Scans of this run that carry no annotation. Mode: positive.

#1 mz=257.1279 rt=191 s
62.9284,9999;64.9267,4440;77.0384,3654;91.0541,2578;81.0693,2490;79.0531,2262;89.0594,1817;67.0533,1810;93.0689,1565;87.0442,1560;65.0375,1489;71.0488,1448;123.0794,1423;95.0851,1221;70.0644,989;84.0806,975;69.0681,944;90.9761,944;128.0607,942;73.0276,931;97.0633,925;202.1083,848;115.0535,846;105.0698,828;123.1155,790;102.0907,741;120.8819,729;107.0483,698;78.0435,675;135.0803,669;80.0508,660;111.0813,657;113.0585,652;112.8955,634;80.9465,610;106.0665,603

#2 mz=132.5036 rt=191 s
62.9223,9999;64.9205,4729;77.0303,3432;81.0609,2189;89.0503,2171;91.0443,1712;71.0420,1540;79.0457,1500;67.0468,1432;87.0345,1294;93.0602,1229;65.0315,1149;70.0568,1022;69.0623,1018;84.0720,1002;123.0695,951;73.0211,882;83.0756,849;97.0542,801;90.9672,798;72.9289,746;125.0819,726;102.0800,716;123.1043,699;83.0399,628;109.0884,603;88.0652,580;119.0743,578;95.0745,564;99.0342,563;69.0258,557;67.9264,555;80.0428,554;115.0408,551;117.0567,548;107.0728,539

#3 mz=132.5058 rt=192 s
62.9229,9999;64.9208,3733;77.0312,3100;91.0454,2234;89.0502,2035;67.0479,2002;81.0615,1869;79.0467,1620;65.0322,1440;69.0632,1401;90.9685,1401;123.0688,1379;71.0420,1378;123.1047,1151;105.0592,1093;93.0597,1090;73.0215,1059;80.0411,1052;84.0721,1007;87.0350,980;95.0752,955;69.0264,853;70.0593,811;102.0805,808;109.0530,728;97.0541,724;85.0554,624;125.0843,610;99.0346,604;107.0384,586;119.0741,580;84.9511,580;115.0444,553;73.0573,545;101.0494,524;106.0559,521

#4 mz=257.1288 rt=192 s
62.9286,9999;64.9264,3340;77.0380,3203;91.0540,1957;81.0687,1918;89.0582,1595;67.0537,1363;71.0491,1360;79.0536,1357;69.0697,1238;90.9763,1197;65.0383,1149;95.0842,1109;87.0441,962;102.0902,913;70.0652,864;73.0281,851;94.0654,833;105.0685,822;115.0518,761;73.0649,715;97.0645,682;84.0808,681;202.1068,677;128.0599,641;123.0802,634;69.0328,608;107.0831,592;119.0851,592;108.0803,549;80.0503,547;123.1162,546;117.0684,545;83.0827,504;101.0572,480;130.0631,476

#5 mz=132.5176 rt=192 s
62.9286,9999;64.9268,3479;77.0380,3308;67.0533,2209;89.0590,2201;79.0530,2197;91.0537,2180;81.0694,1914;70.0649,1207;93.0679,1206;123.0787,1105;65.0379,1089;95.0850,1048;105.0698,973;71.0486,949;87.0432,895;69.0693,796;123.1154,779;94.0644,754;84.0808,753;84.9595,742;97.0641,728;93.0571,707;90.9758,695;73.0269,662;109.1009,659;69.0332,658;107.0485,622;72.9355,617;115.0522,610;119.0843,596;80.0497,592;112.8954,576;83.0836,571;107.0840,568;109.0655,567

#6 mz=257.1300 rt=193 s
62.9285,9999;64.9266,4209;77.0378,3659;91.0543,2754;67.0536,2383;89.0592,2280;79.0533,2225;69.0692,2043;81.0692,1931;65.0384,1859;95.0848,1523;71.0488,1452;105.0685,1361;102.0910,1279;90.9757,1266;87.0428,1134;93.0684,1118;123.1163,1063;123.0805,967;80.0515,888;158.9631,827;83.0474,805;139.9138,799;107.0489,797;115.0526,766;106.0647,761;97.0649,738;70.0636,712;83.0572,677;93.0573,666;133.0854,666;107.0848,665;82.0639,653;101.0581,649;83.0851,615;85.0289,610

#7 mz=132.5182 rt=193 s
62.9285,9999;77.0382,5146;64.9267,3930;91.0541,2110;89.0592,1930;67.0537,1910;93.0686,1691;81.0692,1544;95.0850,1531;65.0382,1415;71.0485,1356;87.0431,1306;79.0539,1243;73.0274,1203;84.0802,1203;69.0697,1140;123.1153,1121;105.0687,1102;70.0648,1093;90.9758,1024;123.0798,901;80.0495,898;113.0574,828;102.0900,820;119.0855,805;97.0630,745;109.1013,723;107.0849,702;107.0485,684;73.0644,640;69.0340,634;109.0641,622;99.0428,598;120.0816,590;94.0654,567;82.0660,558

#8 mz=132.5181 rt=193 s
62.9286,9999;64.9269,4394;77.0376,2925;79.0534,2081;89.0590,2010;91.0532,1947;67.0537,1882;105.0686,1411;81.0690,1373;107.0852,1179;87.0432,1107;90.9755,1082;69.0691,1011;71.0483,997;65.0376,948;93.0687,900;84.0800,867;102.0900,818;123.0798,813;123.1159,805;95.0843,788;73.0278,748;106.0643,732;101.0572,646;69.0330,626;70.0643,607;117.0671,559;80.0541,557;83.0484,546;130.0664,539;103.0523,534;94.0650,516;111.0801,510;109.0747,496;68.0487,495;121.1008,481

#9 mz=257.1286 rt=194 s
62.9283,9999;64.9265,5497;77.0379,4306;79.0539,2505;81.0694,2396;91.0534,2262;67.0535,2138;65.0381,2097;89.0595,2012;87.0434,1623;123.0793,1455;71.0492,1328;69.0692,1310;105.0685,1250;95.0848,1110;93.0686,1075;84.0802,1052;102.0913,1037;73.0272,1027;106.0650,980;82.0647,971;158.9640,960;70.0653,953;80.0493,848;119.0845,840;90.9755,830;101.0587,798;113.0598,759;129.0667,754;93.0564,743;72.9364,734;115.0535,713;123.1163,697;108.0801,693;80.9471,687;78.0422,676

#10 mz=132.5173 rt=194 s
62.9284,9999;77.0381,4279;64.9263,4108;67.0535,3364;81.0692,2151;91.0532,2029;79.0527,1732;89.0592,1725;65.0382,1507;93.0695,1170;69.0692,1044;107.0846,1033;90.9761,1031;73.0278,1022;71.0483,983;123.0783,952;123.1155,934;70.0636,830;87.0432,826;105.0696,792;106.0649,785;121.0997,773;95.0851,756;84.0816,643;119.0843,626;102.0903,616;95.0534,604;80.9463,601;94.0649,575;68.0482,550;97.0630,548;109.0994,542;93.0563,538;106.9499,537;80.0507,532;92.0492,531

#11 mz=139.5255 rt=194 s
62.9285,9999;64.9266,4365;77.0381,4016;91.0537,2442;67.0543,2317;81.0680,1861;89.0586,1806;71.0480,1595;105.0699,1570;87.0437,1517;79.0533,1471;123.0805,1452;90.9755,1372;95.0850,1319;123.1153,1100;115.0532,1074;65.0383,1068;69.0694,1000;70.0658,951;102.0904,925;84.9588,873;73.0283,793;93.0692,753;85.0284,743;107.0841,742;73.0640,727;80.0512,665;107.0481,609;133.0860,606;69.0318,588;67.9349,577;83.0857,575;109.0641,556;72.9356,542;119.0849,539;82.0648,533

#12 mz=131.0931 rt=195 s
62.9286,9999;77.0383,3654;64.9267,3437;91.0536,1775;67.0539,1632;81.0691,1618;79.0542,1471;89.0596,1409;107.0838,1207;90.9765,1179;71.0484,1117;95.0848,1064;123.0790,1002;87.0425,980;73.0286,945;94.0648,942;105.0689,911;69.0690,910;65.0377,854;109.0638,759;115.0523,746;80.0506,732;82.0651,711;123.1155,709;97.0631,640;93.0679,636;84.0797,599;102.0900,583;119.0836,580;103.0526,573;120.8817,553;113.0600,553;106.0666,541;70.0655,537;60.0795,536;68.0512,534

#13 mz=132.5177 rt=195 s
62.9284,9999;77.0380,4860;64.9266,4150;79.0533,2903;89.0589,2019;67.0538,1943;91.0541,1932;73.0276,1765;81.0698,1625;65.0380,1471;87.0436,1333;90.9756,1283;70.0650,1134;101.0588,1117;95.0856,1034;71.0486,1021;84.0791,976;123.1160,950;93.0678,922;107.0485,909;69.0696,881;123.0793,832;107.0826,830;102.0899,823;105.0696,818;119.0837,810;69.0329,796;80.0509,746;103.0535,721;115.0533,710;84.9583,665;107.0704,663;93.0566,650;121.0992,647;97.0640,642;120.0797,588

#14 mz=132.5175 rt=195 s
62.9286,9999;77.0382,4133;64.9268,3764;91.0535,2274;67.0535,2164;89.0590,2036;79.0539,1999;73.0283,1603;71.0488,1531;65.0382,1445;81.0702,1443;95.0855,1212;105.0689,1127;87.0434,1100;69.0697,1030;93.0693,988;90.9754,969;80.0504,926;123.1159,919;69.0332,904;97.0638,903;107.0835,899;123.0794,867;102.0910,853;70.0638,815;84.0805,776;83.0849,763;92.0567,727;109.0702,659;68.0487,622;85.0286,593;115.0520,573;106.0648,548;95.0591,529;128.0624,513;84.9582,510

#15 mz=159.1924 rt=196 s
62.9286,9999;64.9269,5361;77.0382,4126;67.0534,2746;79.0536,2468;91.0538,2268;81.0688,2107;89.0595,1794;105.0686,1698;123.0797,1629;71.0485,1516;65.0382,1454;87.0434,1306;93.0686,1268;95.0848,1166;84.0797,1148;80.0491,1064;90.9755,995;73.0280,962;69.0689,949;123.1160,937;102.0904,889;107.0849,847;101.0590,834;133.0639,834;109.0634,767;115.0522,761;119.0843,714;94.0647,703;106.0663,668;109.1003,655;93.0561,651;121.0996,635;69.0326,633;133.0834,591;73.0645,567

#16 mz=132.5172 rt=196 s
62.9286,9999;64.9268,4978;77.0378,3960;91.0532,2391;79.0534,2219;81.0688,2043;67.0540,1929;89.0589,1908;65.0381,1531;71.0487,1356;69.0695,1293;93.0685,1181;97.0643,1178;90.9759,1148;105.0696,1036;87.0434,947;95.0845,925;94.0633,902;84.0804,881;95.0495,877;99.0435,868;123.0791,844;102.0900,771;123.1158,760;121.0988,757;70.0649,737;73.0275,731;73.0650,690;119.0847,685;107.0493,644;88.0752,639;129.0686,633;69.0333,615;101.0593,600;80.0519,557;72.9368,550

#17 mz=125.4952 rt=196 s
62.9286,9999;77.0383,4594;64.9266,4121;91.0535,2502;81.0694,2168;79.0531,2124;67.0534,1999;89.0597,1680;71.0489,1334;105.0690,1300;87.0449,1248;95.0842,1150;65.0380,1133;123.0803,1083;73.0276,1050;93.0685,1045;69.0689,1032;123.1154,994;84.0798,950;69.0334,914;90.9761,898;80.0495,806;109.0647,787;70.0649,785;73.0648,731;101.0587,726;119.0843,681;97.0640,657;106.0661,635;72.9358,601;99.0437,515;96.9212,505;88.0756,501;102.0915,486;109.1011,485;83.0469,478

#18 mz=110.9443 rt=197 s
62.9286,9999;64.9264,4370;77.0377,2927;89.0589,2766;79.0534,2212;67.0543,1958;81.0694,1857;91.0537,1820;65.0381,1752;105.0682,1522;90.9766,1393;87.0439,1324;73.0279,1249;93.0693,1148;95.0838,1139;71.0488,1037;84.0797,992;70.0641,980;69.0696,977;80.0516,897;94.0648,892;102.0913,758;109.1012,725;107.0484,691;109.0658,690;95.0495,654;72.0800,632;97.0648,593;67.9337,582;107.0842,555;106.0657,550;78.0422,543;92.0502,537;68.0482,511;96.0803,497;69.0325,487

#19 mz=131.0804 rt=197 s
62.9223,9999;64.9204,4431;77.0306,3369;91.0453,2453;81.0614,2303;67.0473,2189;89.0505,2051;105.0599,1997;65.0317,1722;79.0461,1579;93.0597,1422;90.9678,1290;73.0206,1286;123.0678,1262;69.0624,1163;71.0414,1101;95.0759,1074;97.0548,1047;87.0350,1010;123.1035,825;94.0560,816;84.0726,784;80.0436,775;80.9408,768;83.0770,727;101.0481,682;70.0574,667;109.0524,665;102.0821,643;68.0420,629;84.9503,622;96.0746,599;83.0406,586;115.0413,540;93.0471,523;103.0450,509

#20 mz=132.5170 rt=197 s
62.9286,9999;64.9266,4294;77.0378,2798;91.0537,2707;67.0534,2218;79.0533,1850;81.0695,1693;89.0586,1648;71.0481,1575;65.0381,1312;90.9759,1288;95.0851,1124;73.0284,1120;87.0442,1106;69.0692,990;123.0807,967;70.0656,923;93.0696,921;123.1164,916;94.0651,887;97.0641,869;105.0689,861;107.0838,801;119.0843,773;102.0904,752;84.0808,627;69.0338,523;109.1003,498;72.9356,489;73.0644,489;129.0684,488;106.0636,469;67.9334,459;109.0639,452;113.0590,444;109.0737,440

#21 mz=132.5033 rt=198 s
62.9225,9999;64.9202,3918;77.0306,3159;67.0472,2407;91.0439,2162;81.0617,2160;89.0495,1715;79.0463,1500;87.0346,1471;71.0417,1451;123.0680,1348;84.0714,1222;65.0309,1209;95.0749,1051;73.0202,1050;69.0626,962;105.0594,950;90.9665,939;93.0589,933;115.0412,917;94.0553,906;123.1030,799;109.0540,781;80.0466,726;107.0737,712;119.0723,636;102.0809,609;107.0376,609;128.0484,606;97.0543,603;84.9500,601;69.0268,598;83.0767,577;117.0571,555;101.0105,503;121.0877,467

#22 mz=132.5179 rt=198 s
62.9284,9999;64.9264,3842;77.0384,3820;91.0533,2335;79.0535,2121;81.0694,1985;67.0537,1618;87.0432,1509;89.0591,1343;123.0836,1033;71.0494,994;94.0651,972;95.0843,966;105.0728,965;65.0382,925;93.0687,910;69.0692,877;73.0276,855;107.0881,843;90.9748,820;115.0564,810;80.0527,809;102.0946,801;109.1032,764;121.1032,693;84.0803,676;69.0335,652;72.0799,603;129.0725,584;107.0525,583;108.0824,577;128.0650,550;101.0628,543;97.0638,540;109.0690,540;70.0656,535

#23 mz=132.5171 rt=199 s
62.9285,9999;64.9265,3391;77.0380,3115;67.0541,2254;89.0592,2225;91.0529,2118;79.0530,2042;81.0694,1972;95.0846,1828;69.0692,1710;102.0906,1603;71.0491,1366;105.0679,1316;87.0436,1274;90.9756,1228;65.0378,1150;80.0531,1012;93.0689,924;123.0796,884;70.0643,820;123.1164,684;73.0278,682;97.0643,668;107.0851,630;119.0837,615;69.0318,610;115.0529,593;109.0661,577;72.0804,527;83.0845,512;84.0810,488;94.0638,486;95.0576,484;71.9271,478;78.0449,477;113.0592,475

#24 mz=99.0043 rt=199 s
62.9285,9999;64.9266,4587;77.0379,4357;91.0541,3618;65.0380,2383;81.0694,2356;67.0542,2313;89.0593,2199;79.0530,1899;90.9752,1470;69.0693,1295;93.0690,1190;71.0485,1081;95.0849,1056;70.0639,1008;84.0806,929;97.0635,843;66.0449,840;80.0508,770;73.0282,727;87.0424,723;83.0844,707;84.9588,693;95.0513,641;67.9354,630;73.0640,606;88.0753,555;69.0340,529

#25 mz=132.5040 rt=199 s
62.9224,9999;64.9203,4292;77.0303,4162;91.0451,2815;89.0502,2446;87.0349,2135;79.0457,1902;95.0751,1880;81.0614,1831;67.0472,1682;123.0685,1515;71.0422,1302;105.0587,1290;69.0628,1280;90.9674,1262;65.0317,1235;73.0213,1169;119.0723,1131;70.0574,1074;84.0721,1019;94.0562,992;97.0547,980;102.0807,951;93.0603,833;115.0421,806;80.0449,796;107.0381,680;83.0756,657;83.0406,654;123.1051,621;84.9512,602;107.0717,577;101.0477,576;80.9393,568;71.0781,568;93.0470,529

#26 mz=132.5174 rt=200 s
62.9285,9999;77.0381,3833;64.9269,3796;67.0536,2151;89.0597,2021;79.0543,2009;81.0694,1950;91.0536,1937;87.0432,1615;105.0689,1407;65.0381,1380;90.9763,1272;71.0486,1250;95.0843,992;123.0798,971;123.1162,946;69.0696,889;93.0695,883;73.0270,878;69.0332,804;109.0652,801;84.0794,784;72.9362,711;102.0909,710;94.0649,663;80.0492,663;115.0550,643;99.0439,637;117.0661,595;120.0813,573;83.0479,564;95.0511,554;107.0840,539;80.0557,532;120.8821,522;101.0589,519

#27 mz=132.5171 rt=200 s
62.9285,9999;64.9267,4792;77.0376,2905;89.0590,2776;91.0535,2247;67.0538,2191;81.0689,1970;87.0433,1932;79.0526,1645;71.0483,1315;84.0799,1295;107.0844,1185;95.0845,1118;69.0699,1110;105.0690,1070;65.0380,1068;123.0795,1041;90.9772,1037;102.0904,969;73.0277,895;72.9367,842;67.9335,839;70.0647,771;123.1157,720;115.0531,719;93.0672,696;109.0990,667;119.0835,660;106.0641,648;120.0796,597;101.0583,591;117.0678,573;69.0342,563;113.0581,544;99.0425,542;83.0483,537

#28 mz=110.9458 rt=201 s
62.9286,9999;64.9264,3999;77.0381,3769;89.0594,2702;79.0540,2549;91.0536,2242;67.0538,1688;71.0485,1440;69.0691,1388;87.0431,1372;81.0690,1273;80.0500,1084;105.0694,995;65.0388,896;73.0289,873;93.0698,832;95.0856,817;90.9754,809;73.0652,778;107.0834,691;70.0644,674;82.0647,609;72.9368,597;97.0646,572;94.0646,571;106.0661,551;84.0804,546;84.9594,496;109.0997,490;67.0409,442;69.0322,424;83.0504,424;107.0482,404

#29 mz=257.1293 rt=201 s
62.9287,9999;77.0382,4506;64.9267,4111;67.0542,2944;89.0596,2780;91.0534,2381;81.0692,2348;79.0539,2215;90.9767,1495;71.0482,1407;70.0650,1276;87.0430,1237;65.0379,1234;93.0685,1193;105.0688,1142;95.0847,1096;80.0526,1050;102.0900,989;84.9585,969;123.1152,898;73.0287,843;97.0658,778;158.9638,775;109.0636,730;83.0841,720;84.0798,699;94.0656,691;69.0694,690;69.0323,687;190.9108,659;115.0525,646;109.0997,632;202.1049,619;107.0842,602;101.0589,588;123.0819,580

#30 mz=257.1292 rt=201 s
62.9284,9999;64.9269,3017;77.0384,2761;91.0532,2663;67.0534,2113;89.0595,1911;79.0532,1828;81.0694,1405;70.0648,1224;87.0430,1192;123.0794,1079;97.0642,1008;65.0379,1002;84.0804,1001;90.9756,987;69.0698,912;95.0848,896;73.0280,892;71.0483,804;93.0683,799;119.0843,772;105.0701,734;133.0862,702;109.0638,691;101.0583,643;115.0529,638;109.0728,607;94.0633,553;102.0907,552;109.1020,537;83.0845,532;83.0490,522;133.0989,513;84.9598,506;69.0326,504;123.1155,500

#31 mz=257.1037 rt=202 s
62.9227,9999;64.9208,5615;77.0308,4777;81.0618,2759;89.0512,2685;91.0451,2646;67.0468,2602;79.0455,2524;93.0604,1817;65.0316,1780;84.0726,1644;70.0580,1477;71.0424,1393;87.0345,1258;73.0210,1164;69.0632,1086;97.0553,995;123.0677,947;94.0563,870;83.0771,858;107.0383,855;115.0434,847;80.0438,821;107.0738,801;123.1042,792;105.0580,757;85.0183,721;133.0722,709;102.0805,687;113.0473,681;72.9295,657;124.0689,642;95.0753,624;90.9661,616;80.9405,614;119.0728,614

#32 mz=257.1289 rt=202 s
62.9285,9999;64.9268,4770;77.0381,3415;89.0592,2585;79.0539,2284;67.0539,2247;91.0533,1747;81.0693,1405;71.0493,1362;87.0434,1291;95.0848,1267;123.0808,1236;93.0690,1208;69.0695,1207;73.0286,1100;97.0636,910;117.0683,906;90.9763,842;105.0688,825;101.0594,761;80.0517,760;69.0326,754;83.0492,748;107.0824,745;94.0644,699;65.0370,667;111.0788,656;123.1156,655;133.0863,646;107.0497,646;93.0575,633;71.0850,597;109.0648,593;70.0653,590;129.0680,550;112.8952,548

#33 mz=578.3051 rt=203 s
62.9284,9999;64.9268,4438;77.0383,3552;67.0540,2389;79.0537,2085;89.0586,1876;71.0488,1743;91.0537,1638;81.0691,1404;73.0277,1335;65.0377,1295;107.0842,1157;87.0434,1156;93.0685,1135;105.0686,1101;69.0692,962;90.9757,935;70.0640,873;451.3309,846;95.0839,842;99.0416,829;119.0843,816;80.0522,757;133.0852,742;123.1156,738;106.0660,709;115.0512,693;94.0644,687;69.0328,638;83.0851,635;139.9143,611;83.0491,603;84.0803,591;101.0579,582;123.0789,550;102.0907,549

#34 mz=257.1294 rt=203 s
62.9284,9999;77.0381,3879;64.9267,3845;67.0537,2673;89.0591,1976;91.0537,1778;81.0683,1385;71.0478,1312;87.0431,1306;123.0800,1135;79.0546,1134;69.0701,1093;93.0693,1074;73.0278,1008;95.0856,976;90.9759,967;84.0801,923;70.0646,871;107.0848,866;65.0380,810;109.1005,696;107.0481,651;123.1155,581;69.0335,569;85.0285,567;133.0850,566;102.0908,561;107.0701,561;105.0691,547;94.0653,520;111.0434,513;67.9326,506;80.9477,503;106.0663,500;99.0448,480;128.0609,468

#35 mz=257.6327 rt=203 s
62.9284,9999;77.0388,4265;64.9267,4206;67.0536,2281;79.0541,2252;91.0530,2234;89.0588,1855;81.0702,1838;123.0796,1553;71.0484,1493;87.0431,1396;95.0849,1379;65.0383,1249;105.0677,1131;90.9766,1025;93.0697,941;73.0278,895;113.0578,887;84.0806,845;107.0840,810;102.0909,795;80.0513,787;69.0691,778;103.0525,740;98.9834,700;202.1051,681;119.0849,679;97.0661,677;85.0284,617;121.0996,600;123.1151,600;133.0860,566;94.0648,561;84.9592,532;106.0630,518;129.0695,513

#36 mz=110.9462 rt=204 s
62.9286,9999;64.9268,3647;77.0380,2912;67.0536,2556;89.0587,2413;81.0691,2033;91.0531,1791;90.9767,1601;79.0533,1584;93.0690,1188;71.0486,1153;69.0689,1011;73.0278,1011;65.0369,963;105.0687,874;102.0902,865;107.0843,823;84.0806,795;107.0489,750;87.0437,729;80.0535,668;95.0848,663;70.0651,621;93.0576,616;94.0653,591;68.0489,554;83.0854,540;101.0594,530;98.9835,521;108.0794,504;107.0708,496;71.0857,493;85.0647,474;82.0647,443;73.0643,436;88.0749,436

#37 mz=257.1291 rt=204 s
62.9287,9999;77.0383,4187;64.9266,3305;91.0534,2624;67.0535,2052;89.0591,1953;81.0696,1813;65.0382,1647;71.0489,1521;87.0434,1418;79.0531,1255;123.0818,1067;90.9755,988;95.0842,971;69.0697,954;84.0811,883;109.0650,867;97.0639,840;93.0694,834;107.0846,795;109.1002,776;106.0641,770;105.0691,747;80.0500,716;123.1146,693;67.9341,679;102.0908,655;72.0807,638;73.0279,629;101.0586,628;69.0334,623;70.0643,605;202.1058,604;119.0835,596;83.0502,595;115.0526,585

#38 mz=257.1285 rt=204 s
62.9286,9999;64.9264,4270;77.0377,3176;79.0538,2457;91.0531,2042;89.0592,1985;67.0535,1983;81.0691,1943;71.0491,1665;90.9760,1380;95.0851,1313;123.0804,1282;87.0428,1254;65.0381,1227;70.0651,983;73.0280,964;93.0688,952;99.0444,912;102.0900,887;109.0632,875;107.0849,867;133.0849,825;83.0845,814;80.0500,804;69.0686,789;105.0689,726;84.0805,721;119.0843,635;106.0639,627;123.1160,619;121.1003,619;101.0581,609;109.0999,608;113.0597,601;93.0557,597;120.0804,570

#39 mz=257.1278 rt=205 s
62.9286,9999;64.9262,4509;77.0381,2719;89.0591,2057;79.0539,1963;81.0696,1802;91.0532,1754;87.0440,1688;67.0539,1659;71.0481,1564;69.0693,1372;105.0689,1307;95.0847,1242;101.0578,1193;90.9766,1185;123.1156,1108;73.0284,1076;65.0385,1016;70.0660,1004;102.0904,943;80.0536,899;93.0696,826;123.0795,780;84.0806,760;135.0794,756;107.0479,729;107.0845,684;83.0846,646;117.0695,595;73.0648,584;109.0654,569;119.0850,558;133.0662,540;69.0324,534;125.0948,529;71.0846,515

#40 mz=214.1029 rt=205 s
62.9287,9999;77.0385,4116;64.9269,4040;67.0536,2578;89.0593,2475;91.0540,1828;79.0542,1660;87.0436,1605;71.0486,1498;81.0696,1339;123.0792,1283;93.0699,1269;95.0844,1230;105.0691,1154;69.0709,1117;90.9765,1063;73.0282,1033;80.0506,1026;94.0648,1006;120.8824,960;84.0794,958;123.1157,840;102.0908,798;107.0838,788;119.0844,731;133.0851,715;83.0852,680;83.0482,666;84.9589,666;99.0425,638;121.1000,607;65.0388,603;128.0608,592;106.0644,591;97.0630,572;98.9832,550

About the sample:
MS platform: 6540 Q-TOF LC/MS
Preparation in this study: Purified toxin standards analysed by reverse-phase LC-MS/MS on an Agilent 6540 Q-TOF.
This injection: material: azaspiracid AZA-8; run type: standard
Title: MetaboLights MTBLS599 - GNPS Marine toxins spectral database for dereplication purpose
Repository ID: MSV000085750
